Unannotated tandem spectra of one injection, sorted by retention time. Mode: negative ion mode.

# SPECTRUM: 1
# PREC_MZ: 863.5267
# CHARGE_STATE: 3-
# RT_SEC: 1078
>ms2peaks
435.0245 100.0%

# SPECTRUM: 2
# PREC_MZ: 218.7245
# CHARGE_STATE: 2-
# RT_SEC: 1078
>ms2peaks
198.9992 51.2%
198.9818 100.0%
190.9912 33.5%
178.9933 39.1%
170.9866 47.8%
170.5475 21.5%
132.9893 26.5%
132.0789 22.6%
101.0404 22.0%
60.7134 32.7%
59.1969 20.2%

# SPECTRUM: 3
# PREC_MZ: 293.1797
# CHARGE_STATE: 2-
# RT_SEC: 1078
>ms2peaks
293.1793 100.0%
252.9898 6.5%
242.9866 4.2%
238.7585 3.4%
229.0286 6.1%
219.6108 2.7%
217.2870 13.3%
193.1599 4.2%
184.3463 3.0%
177.1652 3.2%
154.6325 3.3%
113.9138 3.2%
96.9590 57.2%
94.6067 2.8%
92.9945 4.2%
60.7125 5.5%

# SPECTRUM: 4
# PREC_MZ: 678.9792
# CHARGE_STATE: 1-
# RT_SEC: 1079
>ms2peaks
678.9746 10.9%
372.0243 10.3%
314.9876 19.9%
292.3157 11.3%
275.7358 10.3%
224.1606 10.8%
217.8936 26.5%
166.9917 100.0%
108.0272 8.5%

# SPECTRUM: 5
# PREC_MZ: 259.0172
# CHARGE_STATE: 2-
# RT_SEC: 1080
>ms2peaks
259.0175 100.0%
257.0044 1.6%
239.0138 6.0%
218.9877 1.6%
213.0140 29.8%
212.2797 1.3%
211.0163 2.6%
192.9902 2.1%
190.9928 2.4%
189.0153 1.2%
163.0164 1.7%
143.0105 9.1%
112.6266 1.1%
61.0063 2.7%
59.1408 0.9%
55.9488 1.0%
54.3107 1.1%

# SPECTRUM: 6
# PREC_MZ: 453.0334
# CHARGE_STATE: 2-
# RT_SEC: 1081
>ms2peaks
453.0342 100.0%
450.9660 8.2%
448.6673 9.1%
444.1219 8.7%
252.0438 9.2%
215.5779 36.1%
215.5523 19.1%
213.0139 57.4%
170.6581 8.7%
143.0103 24.1%
105.3095 8.2%
100.5581 8.1%
88.8383 8.6%
60.8426 13.5%

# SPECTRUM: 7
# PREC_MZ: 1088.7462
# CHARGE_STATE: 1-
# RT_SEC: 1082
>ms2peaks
1088.7474 37.0%
938.8362 34.1%
893.6201 44.3%
490.9568 29.6%
302.2262 34.8%
259.8971 27.3%
256.2019 42.6%
197.1289 100.0%
197.1075 28.1%
186.1240 40.2%
155.0817 70.0%
143.1183 55.2%

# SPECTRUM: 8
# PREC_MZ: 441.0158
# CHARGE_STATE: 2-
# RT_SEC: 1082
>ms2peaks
441.0159 100.0%
221.8466 6.3%
215.6897 6.4%
215.6477 23.2%
159.8828 7.0%
134.2844 6.4%
115.7346 7.7%
71.7939 6.7%
61.0084 9.0%
61.0054 10.3%
58.2275 6.1%
53.6824 6.9%

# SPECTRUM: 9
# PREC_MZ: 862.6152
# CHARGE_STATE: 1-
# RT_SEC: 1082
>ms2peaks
213.0143 91.0%
87.9661 47.3%
74.9160 44.9%
61.0036 100.0%

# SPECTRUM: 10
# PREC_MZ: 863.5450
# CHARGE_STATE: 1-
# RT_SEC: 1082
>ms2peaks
306.2676 38.5%
213.0157 76.0%
61.0024 100.0%

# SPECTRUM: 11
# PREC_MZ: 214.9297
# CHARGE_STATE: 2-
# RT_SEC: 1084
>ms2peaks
218.9391 26.9%
195.0042 10.9%
194.9867 47.7%
166.9915 21.1%
157.8621 26.0%
130.9517 9.7%
126.5909 8.7%
125.8725 100.0%
122.8941 12.2%
116.8181 9.7%
71.1192 10.9%
71.0909 8.9%
60.6552 11.5%
51.5974 9.6%
51.0163 11.7%

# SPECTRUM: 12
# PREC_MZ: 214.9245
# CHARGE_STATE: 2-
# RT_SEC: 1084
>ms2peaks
218.9239 24.5%
195.0068 18.5%
194.9875 44.2%
181.0724 10.8%
177.7942 11.8%
166.9916 18.4%
157.8626 28.2%
128.9949 19.7%
126.8799 14.0%
125.8723 100.0%
122.8931 12.4%
120.8913 12.0%
89.7990 9.1%
85.7538 10.0%
81.2891 9.4%
69.6417 11.8%
57.9315 10.4%

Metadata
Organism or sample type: Mus musculus
MS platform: Thermo Q Exactive HF-X Orbitrap
Sample: strain: C57BL/6J; method: reversed phase C18 lipidomics, positive/negative switching; material: liver; genotype: wild type; extract: water/methanol/MTBE liquid-liquid partition; experimental factor(s): p53 +/+
Data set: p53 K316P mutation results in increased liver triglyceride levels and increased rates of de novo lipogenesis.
